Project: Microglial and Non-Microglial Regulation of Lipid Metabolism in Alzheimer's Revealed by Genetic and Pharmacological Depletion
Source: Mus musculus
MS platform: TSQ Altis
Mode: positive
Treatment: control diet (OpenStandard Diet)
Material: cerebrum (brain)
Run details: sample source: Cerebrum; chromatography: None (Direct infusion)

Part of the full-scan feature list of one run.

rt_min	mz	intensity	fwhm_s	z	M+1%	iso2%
0.67	899.9	3.1e5	13	-	-	-
0.67	937.6	3.0e5	8	-	-	-
0.68	551.5	4.1e5	12	-	-	-
0.68	661.4	3.8e5	282	-	-	-
0.70	677.6	4.0e5	19	-	-	-
0.70	659.4	3.5e5	281	-	-	-
0.70	993.8	3.2e5	22	-	-	-
0.72	860.0	4.2e5	4	-	-	-
0.72	866.6	4.0e5	18	-	-	-
0.72	960.6	3.0e5	47	-	-	-
0.73	971.3	4.7e5	280	1	69	-
0.73	732.0	4.2e5	8	-	-	-
0.73	719.6	4.1e5	273	-	-	-
0.73	916.2	3.5e5	16	-	-	-
0.73	947.6	3.1e5	20	-	-	-
0.73	990.7	3.0e5	316	-	-	-
0.75	745.2	4.4e5	17	-	-	-
0.75	596.9	4.4e5	11	-	-	-
0.75	688.0	4.1e5	15	-	-	-
0.75	597.9	3.6e5	9	-	-	-
0.75	998.7	3.1e5	271	-	-	-
0.75	868.3	3.0e5	16	-	-	-
0.77	729.2	3.5e5	276	-	-	-
0.77	977.5	3.1e5	267	-	-	-
0.78	941.8	3.4e5	8	-	-	-
0.78	867.5	3.3e5	19	-	-	-
0.78	670.7	3.2e5	262	-	-	-
0.78	663.3	3.0e5	20	-	-	-
0.80	639.4	3.7e5	269	-	-	-
0.80	904.8	3.5e5	16	-	-	-
0.80	647.6	3.3e5	5	-	-	-
0.82	515.3	3.8e5	16	-	-	-
0.82	873.6	3.6e5	277	-	-	-
0.82	689.7	3.4e5	278	-	-	-
0.82	751.8	3.0e5	11	-	-	-
0.82	938.8	2.9e5	18	-	-	-
0.83	571.5	3.5e5	18	-	-	-
0.83	890.8	3.4e5	266	1	88	-
0.83	908.6	3.1e5	297	-	-	-
0.83	558.5	3.0e5	12	-	-	-
0.83	574.9	3.0e5	8	-	-	-
0.85	603.4	5.0e5	281	-	-	-
0.85	629.5	4.5e5	259	-	-	-
0.85	896.9	4.2e5	13	-	-	-
0.85	553.0	3.9e5	16	-	-	-
0.85	884.8	3.6e5	14	-	-	-
0.85	994.5	3.3e5	15	-	-	-
0.85	524.1	3.2e5	17	-	-	-
0.87	825.0	4.1e5	10	-	-	-
0.87	715.1	3.7e5	8	-	-	-
0.87	871.1	3.5e5	252	-	-	-
0.87	903.5	3.2e5	296	-	-	-
0.89	621.6	3.9e5	13	-	-	-
0.89	943.7	3.6e5	291	-	-	-
0.89	702.6	3.2e5	264	-	-	-
0.89	918.9	3.1e5	271	-	-	-
0.89	514.2	3.0e5	12	-	-	-
0.89	582.3	2.9e5	18	-	-	-
0.90	730.2	5.2e5	9	-	-	-
0.90	595.8	5.2e5	12	-	-	-
0.90	717.3	3.8e5	272	-	-	-
0.90	882.4	3.7e5	265	-	-	-
0.90	916.6	3.2e5	317	-	-	-
0.92	828.3	5.8e5	254	-	-	-
0.92	637.5	3.6e5	263	-	-	-
0.92	934.6	3.5e5	291	-	-	-
0.92	641.0	3.3e5	9	-	-	-
0.92	927.8	3.0e5	277	1	93	-
0.92	859.2	3.0e5	11	-	-	-
0.94	691.5	4.3e5	296	-	-	-
0.94	897.9	4.0e5	257	-	-	-
0.94	898.9	3.9e5	256	-	-	-
0.94	995.0	3.4e5	252	1	63	-
0.94	962.0	3.4e5	259	-	-	-
0.94	956.8	3.1e5	281	-	-	-
0.94	882.0	3.0e5	5	-	-	-
0.94	925.5	2.9e5	269	-	-	-
0.95	687.5	4.6e5	282	-	-	-
0.95	632.6	4.0e5	707	-	-	-
0.95	866.4	3.3e5	250	-	-	-
0.95	940.9	3.3e5	268	-	-	-
0.95	945.8	3.2e5	303	-	-	-
0.95	965.8	3.0e5	247	-	-	-
0.97	674.5	1.5e6	247	-	-	-
0.97	748.8	8.9e5	258	-	-	-
0.97	869.6	4.5e5	333	-	-	-
0.97	645.9	3.6e5	248	-	-	-
0.97	905.4	3.3e5	278	-	-	-
0.97	927.1	3.2e5	266	-	-	-
0.97	955.7	3.0e5	261	-	-	-
0.97	944.5	3.0e5	271	-	-	-
0.99	823.1	5.6e5	246	-	-	-
0.99	651.5	4.9e5	300	-	-	-
0.99	566.8	4.7e5	16	-	-	-
0.99	876.8	3.9e5	250	-	-	-
0.99	617.4	3.6e5	244	-	-	-
0.99	662.4	3.2e5	256	-	-	-
0.99	938.5	3.0e5	251	-	-	-
1.00	924.6	3.0e5	313	-	-	-
1.00	954.6	3.0e5	285	-	-	-
5.02	877.4	3.3e5	281	-	-	-
5.06	704.7	3.8e5	254	-	-	-
5.06	962.8	3.1e5	259	-	-	-
5.08	721.0	3.4e5	6	-	-	-
5.09	888.7	3.7e5	267	1	88	-
5.09	825.0	3.4e5	5	-	-	-
5.09	972.6	3.1e5	12	-	-	-
5.10	746.8	1.1e6	10	-	-	-
5.10	868.3	3.8e5	21	-	-	-
5.10	691.1	3.7e5	11	-	-	-
5.10	946.7	3.2e5	286	-	-	-
5.12	826.4	5.5e5	257	-	-	-
5.12	882.6	4.1e5	276	-	-	-
5.12	890.5	3.3e5	258	-	-	-
5.12	930.7	3.2e5	259	-	-	-
5.12	866.7	3.0e5	252	-	-	-
5.13	823.6	6.0e5	31	-	-	-
5.13	969.4	3.2e5	278	-	-	-
5.13	667.2	3.0e5	8	-	-	-
5.14	894.7	3.7e5	20	-	-	-
5.16	633.0	3.0e5	10	-	-	-
5.16	938.7	3.0e5	13	-	-	-
5.16	968.9	3.0e5	7	-	-	-
5.18	971.5	3.4e5	22	-	-	-
5.20	886.1	3.0e5	6	-	-	-
5.20	728.0	2.9e5	8	-	-	-
5.21	687.2	3.2e5	9	-	-	-
5.22	826.7	5.5e5	13	-	-	-
5.22	866.5	3.9e5	13	-	-	-
5.22	690.6	3.4e5	279	-	-	-
5.24	926.6	3.7e5	294	-	-	-
5.24	980.7	3.3e5	298	-	-	-
5.24	651.7	3.0e5	6	-	-	-
5.25	976.7	3.2e5	344	-	-	-
5.26	825.3	4.4e5	14	-	-	-
5.26	876.5	4.1e5	329	-	-	-
5.29	951.5	3.2e5	291	-	-	-
5.30	872.7	4.0e5	4	-	-	-
5.30	621.1	3.1e5	10	-	-	-
5.30	941.9	3.0e5	8	-	-	-
5.30	921.6	3.0e5	77	-	-	-
5.32	827.6	5.0e5	362	-	-	-
5.32	654.3	3.7e5	10	-	-	-
5.32	969.1	3.6e5	4	-	-	-
5.32	970.7	3.0e5	11	-	-	-
5.33	631.8	3.0e5	10	-	-	-
5.33	627.4	3.0e5	30	-	-	-
5.36	969.8	3.2e5	9	-	-	-
5.37	897.6	4.7e5	20	-	-	-
5.37	882.2	3.1e5	12	-	-	-
5.40	870.2	4.1e5	17	-	-	-
5.40	917.6	3.2e5	40	-	-	-
5.41	858.0	3.6e5	16	-	-	-
5.42	822.3	7.6e5	10	-	-	-
5.42	892.4	3.1e5	18	-	-	-
5.44	717.7	3.2e5	13	-	-	-
5.44	901.5	3.1e5	24	-	-	-
5.45	751.4	5.0e5	11	-	-	-
5.46	914.0	5.3e5	10	-	-	-
5.46	914.9	5.3e5	34	-	-	-
5.46	826.3	4.6e5	16	-	-	-
5.46	890.6	3.7e5	32	-	-	-
5.46	919.1	3.4e5	13	-	-	-
5.48	920.7	3.1e5	52	-	-	-
5.49	898.1	3.5e5	12	-	-	-
5.50	878.6	4.1e5	60	1	77	-
5.50	924.5	3.8e5	83	-	-	-
5.50	874.8	3.2e5	15	-	-	-
5.52	651.7	3.8e5	7	-	-	-
5.52	688.9	3.4e5	37	-	-	-
5.52	915.8	3.3e5	32	-	-	-
5.52	971.0	3.3e5	13	-	-	-
5.52	969.4	3.1e5	28	-	-	-
5.53	828.3	6.0e5	10	-	-	-
5.53	625.4	3.6e5	305	-	-	-
5.53	887.7	3.3e5	289	-	-	-
5.53	893.5	3.2e5	55	-	-	-
5.53	645.0	3.0e5	11	-	-	-
5.53	974.9	3.0e5	16	-	-	-
5.54	826.6	5.7e5	38	-	-	-
5.54	962.7	2.9e5	34	-	-	-
5.56	657.5	3.1e5	42	-	-	-
5.58	897.2	4.4e5	9	-	-	-
5.58	615.5	3.1e5	7	-	-	-
5.60	777.9	5.1e5	6	-	-	-
5.62	912.5	3.7e5	24	-	-	-
5.62	621.3	3.5e5	30	-	-	-
5.62	989.9	3.0e5	303	-	-	-
5.64	726.3	3.9e5	6	1	69	-
5.64	866.8	3.7e5	23	-	-	-
5.64	970.1	3.1e5	23	-	-	-
5.65	898.7	4.1e5	28	-	-	-
5.65	903.7	3.3e5	62	-	-	-
5.65	992.2	3.0e5	11	-	-	-
5.66	824.5	6.1e5	74	-	-	-
5.66	870.8	3.8e5	7	-	-	-
5.66	719.8	3.3e5	6	-	-	-
5.68	902.7	3.3e5	19	-	-	-
5.68	704.8	3.2e5	8	-	-	-
5.68	882.8	3.1e5	9	-	-	-
